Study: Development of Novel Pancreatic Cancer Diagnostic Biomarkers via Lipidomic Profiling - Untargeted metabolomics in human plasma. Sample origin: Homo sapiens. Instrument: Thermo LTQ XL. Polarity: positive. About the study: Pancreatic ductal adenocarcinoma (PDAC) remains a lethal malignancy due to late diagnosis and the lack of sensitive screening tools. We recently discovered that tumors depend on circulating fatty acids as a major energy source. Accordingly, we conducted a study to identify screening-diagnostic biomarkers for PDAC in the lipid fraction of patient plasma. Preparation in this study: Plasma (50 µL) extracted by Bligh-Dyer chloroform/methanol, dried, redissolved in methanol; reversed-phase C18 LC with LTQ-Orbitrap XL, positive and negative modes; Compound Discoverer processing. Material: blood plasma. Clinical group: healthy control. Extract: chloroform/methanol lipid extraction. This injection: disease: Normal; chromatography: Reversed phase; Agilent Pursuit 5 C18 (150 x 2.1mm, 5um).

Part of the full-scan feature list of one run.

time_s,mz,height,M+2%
17,191.022,5.1e5,-
23,149.022,5.9e5,-
26,185.116,4.0e5,-
27,191.022,4.3e5,-
50,191.022,4.7e5,-
50,280.161,4.3e5,-
61,185.116,3.4e5,-
61,115.235,5.2e5,-
62,62.068,5.6e5,-
64,121.122,3.7e7,-
66,138.906,1.7e6,-
66,162.112,2.4e6,-
66,80.947,2.2e6,-
66,96.921,9.8e5,-
67,203.052,9.1e6,-
67,116.070,2.0e6,-
67,118.086,3.4e6,-
68,83.046,8.0e6,-
68,114.066,1.8e6,-
68,152.021,1.1e6,-
70,136.047,1.9e6,-
70,157.083,1.8e6,-
70,216.922,1.6e6,-
70,281.171,3.1e6,-
71,219.025,2.9e6,-
71,83.021,1.8e6,-
72,90.976,4.1e6,-
72,140.067,1.7e6,-
72,106.950,1.2e6,-
72,158.963,3.3e6,-
72,226.950,2.9e6,-
72,301.140,2.7e6,-
72,242.924,1.4e6,-
73,83.026,1.8e6,-
76,135.002,9.9e5,-
78,132.101,7.9e6,-
78,166.085,2.7e6,-
79,205.080,8.8e5,-
81,245.135,2.3e6,-
83,205.074,1.6e6,-
83,145.016,1.6e6,-
90,207.158,5.4e6,-
90,229.140,4.9e6,-
90,224.185,1.9e6,-
91,359.202,2.0e6,-
91,391.228,1.7e6,-
99,405.244,9.5e5,-
99,301.140,8.8e5,-
99,373.218,8.1e5,-
101,121.122,3.6e7,-
102,104.114,1.3e6,-
104,376.258,4.3e7,2
104,393.284,2.5e7,-
104,398.239,1.0e7,-
106,103.111,1.7e7,-
106,394.287,5.7e6,-
106,79.075,3.9e6,-
106,399.243,2.4e6,-
107,61.064,1.0e7,-
117,189.096,4.9e5,-
126,316.247,7.4e5,-
133,135.101,1.2e6,-
133,199.168,5.8e5,-
133,189.096,4.6e5,-
135,260.236,2.6e6,-
137,358.200,5.1e5,-
149,83.046,6.0e5,-
153,271.241,8.0e5,-
157,303.230,5.3e5,-
157,185.116,4.4e5,-
160,274.273,6.6e5,-
163,122.125,2.7e6,-
163,157.083,8.0e5,-
167,280.161,8.1e5,-
168,289.292,8.0e5,-
171,288.288,5.1e6,-
174,313.142,1.3e6,-
175,259.189,1.4e7,-
175,276.216,1.2e6,-
175,185.116,1.2e6,-
175,281.171,5.7e6,-
176,279.158,9.0e6,-
176,260.236,3.1e6,-
176,301.140,5.0e6,-
176,205.085,2.5e6,-
177,280.161,1.6e6,-
178,149.022,1.9e6,-
180,145.016,7.6e5,-
185,393.310,2.5e7,-
185,415.291,1.8e6,-
187,288.288,3.2e6,-
189,205.081,1.1e6,-
189,290.283,3.8e6,-
191,157.083,5.5e5,-
192,352.305,8.3e5,-
192,205.083,1.3e6,-
194,260.192,7.8e5,-
196,273.205,8.5e5,-
197,309.202,2.6e6,-
197,111.116,8.0e5,-
198,199.168,3.4e6,-
198,287.220,3.0e6,-
198,304.247,2.0e6,-
201,247.225,9.2e5,-
202,157.083,5.2e5,-
202,145.016,4.7e5,-
204,329.257,7.3e5,-
204,302.143,4.3e5,-
204,185.116,4.1e5,-
210,468.306,1.2e6,-
210,490.288,4.4e5,-
211,542.321,4.5e5,-
212,309.202,6.4e5,-
212,285.241,5.9e5,-
218,494.322,2.3e6,-
218,516.303,6.8e5,-
222,228.231,5.1e5,-
225,568.337,7.4e5,-
225,316.319,2.0e6,-
226,544.337,1.6e6,-
228,520.337,9.3e6,-
228,542.319,1.1e6,-
230,478.290,5.1e5,-
232,288.267,7.4e5,-
233,280.161,4.4e5,-
234,214.252,9.3e5,-
234,301.139,9.1e5,-
235,315.252,4.7e5,-
237,522.353,5.2e5,-
237,546.353,4.3e5,-
237,518.319,1.6e6,-
240,496.337,2.6e7,3
242,270.278,3.4e5,-
245,242.246,5.4e5,-
245,522.353,9.0e6,-
246,544.335,1.1e6,-
248,230.247,4.7e6,-
248,372.309,1.2e6,-
248,377.264,9.2e5,-
250,316.319,2.3e6,-
250,318.314,1.1e6,-
250,365.301,1.9e6,-
250,480.342,1.6e6,-
252,256.262,6.6e6,-
253,325.308,4.9e6,-
253,343.319,2.8e6,-
253,510.353,1.5e6,-
256,482.358,2.1e6,-
256,281.171,6.5e5,-
258,228.231,1.2e7,-
258,282.278,5.8e6,-
258,269.225,3.3e6,-
258,270.278,2.3e6,-
259,346.272,1.5e6,-
260,508.374,9.0e5,-
260,353.265,8.4e5,-
262,284.292,1.3e6,-
262,301.139,1.2e6,-
262,281.171,6.2e5,-
263,283.273,5.5e6,-
263,379.280,1.2e6,-
263,374.324,9.4e5,-
264,546.350,4.8e6,-
267,524.368,1.2e7,4
267,104.114,5.3e5,-
267,199.168,4.7e5,-
270,298.309,8.9e6,-
272,242.247,4.0e6,-
273,279.158,2.9e6,-
273,292.260,1.1e6,-
274,270.278,1.4e7,-
274,324.324,8.7e5,-
278,306.275,5.0e6,-
279,413.264,1.0e7,-
279,284.293,4.9e6,-
280,391.282,2.4e7,-
280,149.022,1.9e6,-
282,473.315,1.8e6,-
283,310.309,3.7e6,-
283,332.291,3.5e6,-
283,371.314,4.0e6,-
284,381.296,3.6e6,-
284,393.296,1.8e6,-
285,312.325,2.8e6,-
286,298.309,1.7e6,-
288,256.262,3.3e7,-
288,284.293,5.3e5,-
288,205.085,5.7e5,-
289,230.247,4.9e5,-
289,244.262,7.6e5,-
289,336.324,7.2e5,-
290,311.304,3.7e6,-
291,135.101,4.4e5,-
291,199.168,3.7e5,-
292,219.173,4.8e5,-
297,326.340,8.4e6,-
297,371.314,3.1e5,-
299,104.114,3.4e5,-
300,282.278,7.7e5,-
300,260.192,3.6e5,-
301,270.278,2.6e6,-
302,298.309,1.2e7,-
302,320.291,1.4e6,-
303,352.356,9.1e5,-
304,312.325,9.3e5,-
304,340.356,4.8e5,-
304,419.313,4.0e5,-
304,281.171,5.9e5,-
304,244.262,4.0e5,-
305,301.140,1.1e6,-
308,360.322,5.0e6,-
309,338.340,1.5e7,-
309,457.339,2.8e6,-
310,435.358,1.8e7,-
310,98.983,1.0e6,-
311,323.233,1.5e6,-
315,340.356,3.9e6,-
315,301.140,1.2e6,-
315,407.384,1.5e6,-
315,362.337,1.1e6,-
316,366.321,9.4e5,-
317,284.293,2.9e7,-
317,280.161,4.6e5,-
318,260.192,3.5e5,-
319,205.085,4.9e5,-
320,149.022,6.4e5,-
320,391.282,5.6e5,-
320,298.309,1.0e6,-
321,354.371,4.1e5,-
322,340.320,5.7e5,-
323,230.246,2.9e5,-
325,281.171,6.5e5,-
326,372.291,6.2e5,-
326,135.101,4.3e5,-
327,325.309,3.0e5,-
328,195.035,3.1e5,-
330,425.361,3.2e5,-
331,400.340,3.4e5,-
332,308.293,1.6e6,-
332,209.051,3.4e5,-
332,157.083,3.0e5,-
332,298.309,4.8e5,-
336,429.371,1.3e6,-
336,586.436,4.7e5,-
338,396.418,3.8e5,-
339,340.356,3.8e5,-
339,242.283,5.5e6,-
339,531.406,5.0e5,-
340,260.192,2.7e5,-
343,675.541,8.9e5,-
347,258.278,2.0e7,-
347,260.284,2.7e5,-
347,260.237,2.3e5,-
348,104.114,2.3e5,-
349,701.556,8.0e5,-
352,442.351,1.6e6,-
355,259.281,3.6e6,-
355,157.083,2.6e5,-
357,426.356,2.8e5,-
357,391.282,2.5e5,-
357,195.035,2.8e5,-
359,730.535,2.7e5,-
359,143.045,2.1e5,-
362,494.563,3.8e5,-
362,185.092,2.7e5,-
364,368.350,1.9e5,-
364,199.168,1.7e5,-
367,780.552,4.2e5,-
371,149.022,1.4e5,-
373,756.551,2.4e5,-
373,782.566,2.7e5,-
376,663.451,7.8e5,-
377,703.571,2.5e6,9
382,806.565,4.7e5,-
385,209.051,1.2e5,-
385,185.092,1.3e5,-
386,195.035,9.3e4,-
386,379.352,1.9e6,-
386,732.551,1.3e5,-
389,782.567,6.8e5,-
393,808.581,8.0e4,-
395,758.566,1.2e6,11
403,83.046,1.5e5,-
403,258.278,1.5e6,-
403,185.092,2.6e5,-
403,209.051,1.8e5,-
403,157.083,1.3e5,-
404,143.045,1.8e5,-
404,272.293,1.3e5,-
405,195.035,1.4e5,-
411,281.171,2.3e5,-
412,452.480,4.0e5,-
412,149.022,2.1e5,-
412,391.282,1.9e5,-
413,784.581,1.4e6,-
413,792.586,2.6e5,-
414,810.596,5.1e5,-
415,742.570,7.8e5,-
416,369.349,3.1e6,-
417,768.587,1.2e6,-
417,772.581,5.5e5,-
418,794.601,4.8e5,-
419,301.139,6.8e5,-
419,149.022,2.6e5,-
419,391.282,2.2e5,-
419,279.157,9.9e5,-
419,281.170,4.3e5,-
420,185.092,2.1e5,-
420,195.035,1.5e5,-
423,834.597,1.5e5,-
427,760.582,7.8e5,12
429,284.293,5.7e4,-
434,810.596,3.9e5,-
436,195.035,1.2e5,-
436,259.280,1.0e5,-
437,149.022,9.5e4,-
442,786.597,6.4e5,13
448,143.045,1.7e5,-
451,272.293,3.9e5,-
452,391.282,2.2e5,-
452,280.161,2.3e5,-
453,259.281,2.2e5,-
454,195.035,2.2e5,-
454,199.168,1.8e5,-
458,812.614,2.5e5,-
460,185.092,3.7e5,-
460,143.045,2.9e5,-
460,104.114,1.6e5,-
464,480.512,1.9e6,-
466,135.101,4.2e5,-
466,636.552,3.7e5,-
466,157.083,3.2e5,-
466,195.035,2.3e5,-
467,259.189,2.0e6,-
467,258.278,1.9e6,-
467,279.158,1.7e6,-
467,391.282,3.5e5,-
467,205.085,3.7e5,-
468,149.022,3.8e5,-
472,199.168,1.9e5,-
476,143.045,4.1e5,-
476,759.635,2.4e5,-
477,115.014,2.3e5,-
477,157.061,1.9e5,-
477,157.078,2.6e5,-
480,157.082,2.4e5,-
482,788.613,2.5e5,-
482,104.114,1.6e5,-
496,271.317,1.0e6,-
498,270.314,5.4e6,-
504,286.309,2.1e7,2
504,205.085,3.1e5,-
505,391.282,3.0e5,-
517,647.456,6.2e5,-
517,205.085,2.9e5,-
524,508.543,3.4e6,-
530,391.282,3.0e5,-
530,258.278,2.5e6,-
530,301.139,2.0e6,-
532,115.014,2.7e5,-
533,259.281,4.4e5,-
534,302.143,3.3e5,-
536,281.171,1.2e6,-
536,83.046,2.8e5,-
543,463.445,4.1e6,-
545,813.681,3.3e5,-
545,787.665,2.9e5,-
581,115.014,3.4e5,-
588,205.085,3.1e5,-
599,259.281,6.3e5,-
601,258.278,3.8e6,-
602,259.260,6.4e5,-
603,536.574,1.9e6,-
611,157.082,7.4e5,-
612,286.309,9.5e6,-
613,149.022,5.5e5,-
620,309.202,3.6e5,-
626,100.998,3.5e5,-
631,157.067,3.5e5,-
635,157.061,3.4e5,-
647,157.079,6.2e5,-
655,391.282,3.9e5,-
656,226.950,4.7e5,-
656,158.963,4.1e5,-
656,205.085,3.6e5,-
657,413.264,4.2e5,-
677,158.963,3.4e5,-
684,205.085,3.6e5,-
691,122.125,4.4e5,-
723,522.558,4.9e5,-
726,158.963,3.5e5,-
741,205.085,3.7e5,-
741,158.963,3.6e5,-
747,122.125,4.0e5,-
752,135.101,3.6e5,-
758,282.174,3.1e5,-
770,282.174,2.7e5,-
775,171.098,3.4e5,-
778,157.061,3.5e5,-
786,282.174,2.9e5,-
